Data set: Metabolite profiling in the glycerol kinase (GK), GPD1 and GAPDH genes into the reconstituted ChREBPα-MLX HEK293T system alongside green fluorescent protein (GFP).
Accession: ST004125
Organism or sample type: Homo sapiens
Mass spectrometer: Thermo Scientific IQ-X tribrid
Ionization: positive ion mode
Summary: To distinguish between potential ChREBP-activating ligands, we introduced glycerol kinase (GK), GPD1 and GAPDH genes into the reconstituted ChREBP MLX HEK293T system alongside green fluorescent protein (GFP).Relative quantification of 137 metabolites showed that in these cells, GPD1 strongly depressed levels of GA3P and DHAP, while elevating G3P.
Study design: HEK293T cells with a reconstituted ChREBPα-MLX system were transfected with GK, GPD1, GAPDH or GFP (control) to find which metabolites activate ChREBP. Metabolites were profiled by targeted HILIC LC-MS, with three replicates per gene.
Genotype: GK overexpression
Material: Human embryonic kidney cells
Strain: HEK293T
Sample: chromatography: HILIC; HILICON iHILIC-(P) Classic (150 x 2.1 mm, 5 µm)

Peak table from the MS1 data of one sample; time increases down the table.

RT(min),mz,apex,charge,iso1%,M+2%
6.24,214.091,2.2e5,-,-,-
6.24,130.159,1.9e5,-,-,-
6.24,261.145,1.7e5,-,-,-
6.24,605.064,1.5e5,-,-,-
6.24,112.896,1.1e5,-,-,-
6.24,248.124,1.1e5,-,-,-
6.24,664.059,1.0e5,-,-,-
6.24,133.032,1.0e5,-,-,-
6.24,240.109,8.4e4,-,-,-
6.24,230.104,7.8e4,-,-,-
6.27,144.102,3.8e5,1,8,-
6.27,146.092,2.4e5,-,-,-
6.27,159.051,2.0e5,-,-,-
6.27,144.066,1.6e5,-,-,-
6.29,234.080,5.8e5,1,7,-
6.29,203.139,5.8e5,1,10,-
6.29,146.081,5.3e5,-,-,-
6.29,203.053,4.8e5,-,-,-
6.29,97.028,4.0e5,-,-,-
6.29,99.044,2.9e5,-,-,-
6.29,143.082,2.8e5,-,-,-
6.29,204.087,2.6e5,-,-,-
6.29,168.066,2.5e5,-,-,-
6.29,163.060,2.4e5,-,-,-
6.29,125.071,1.7e5,-,-,-
6.29,188.074,1.4e5,-,-,-
6.29,186.076,1.3e5,-,-,-
6.29,189.124,9.4e4,-,-,-
6.29,172.133,8.4e4,-,-,-
6.29,100.076,7.9e4,-,-,-
6.29,395.048,6.3e4,-,-,-
6.29,386.147,5.6e4,-,-,-
6.29,122.071,4.8e4,-,-,-
6.29,125.090,4.7e4,-,-,-
6.29,302.071,4.7e4,-,-,-
6.29,202.144,4.4e4,-,-,-
6.32,364.118,5.6e4,-,-,-
6.34,152.071,4.4e5,-,-,-
6.34,315.014,4.1e4,-,-,-
6.34,143.064,4.1e4,-,-,-
6.37,218.103,5.2e5,1,13,-
6.37,338.051,4.0e5,-,-,-
6.37,340.048,3.6e5,-,-,-
6.37,172.097,3.5e5,1,8,-
6.37,446.055,3.4e5,-,-,-
6.37,116.066,2.8e5,-,-,-
6.37,147.077,2.7e5,-,-,-
6.37,552.061,2.7e5,-,-,-
6.37,607.061,2.6e5,-,-,-
6.37,230.114,2.1e5,-,-,-
6.37,336.054,1.8e5,-,-,-
6.37,260.113,1.7e5,-,-,-
6.37,874.074,1.7e5,-,-,-
6.37,342.045,1.4e5,-,-,-
6.37,662.061,1.4e5,-,-,-
6.37,609.058,1.4e5,-,-,-
6.37,218.139,1.4e5,-,-,-
6.37,259.075,1.4e5,-,-,-
6.37,239.139,1.3e5,-,-,-
6.37,115.050,1.3e5,-,-,-
6.37,142.086,1.1e5,-,-,-
6.37,871.079,9.6e4,-,-,-
6.37,134.081,9.3e4,-,-,-
6.37,154.980,8.9e4,-,-,-
6.37,158.093,8.6e4,-,-,-
6.37,293.081,7.2e4,-,-,-
6.37,261.091,7.2e4,-,-,-
6.37,339.049,7.2e4,-,-,-
6.37,85.076,6.3e4,-,-,-
6.37,304.151,5.8e4,-,-,-
6.37,735.995,5.7e4,-,-,-
6.37,202.180,5.2e4,-,-,-
6.37,123.079,5.2e4,-,-,-
6.37,193.090,5.1e4,-,-,-
6.37,819.074,4.8e4,-,-,-
6.37,232.118,4.5e4,-,-,-
6.37,154.086,4.1e4,-,-,-
6.37,166.098,3.7e4,-,-,-
6.37,112.076,3.6e4,-,-,-
6.39,177.044,6.5e5,-,-,-
6.39,244.129,2.7e5,-,-,-
6.39,287.045,2.1e5,-,-,-
6.39,873.076,1.3e5,-,-,-
6.39,289.041,6.7e4,-,-,-
6.42,786.165,5.7e5,1,30,-
6.42,719.059,5.3e5,1,5,-
6.42,229.155,5.0e5,1,12,-
6.42,499.058,4.2e5,-,-,-
6.42,203.103,3.7e5,-,-,-
6.42,497.061,3.3e5,-,-,-
6.42,285.047,3.2e5,-,-,-
6.42,501.055,3.0e5,-,-,-
6.42,605.064,2.7e5,-,-,-
6.42,707.076,2.7e5,-,-,-
6.42,554.059,2.6e5,1,43,43
6.42,181.038,2.6e5,-,-,-
6.42,448.052,2.4e5,-,-,-
6.42,660.065,2.3e5,-,-,-
6.42,283.051,2.1e5,-,-,-
6.42,658.068,2.1e5,-,-,-
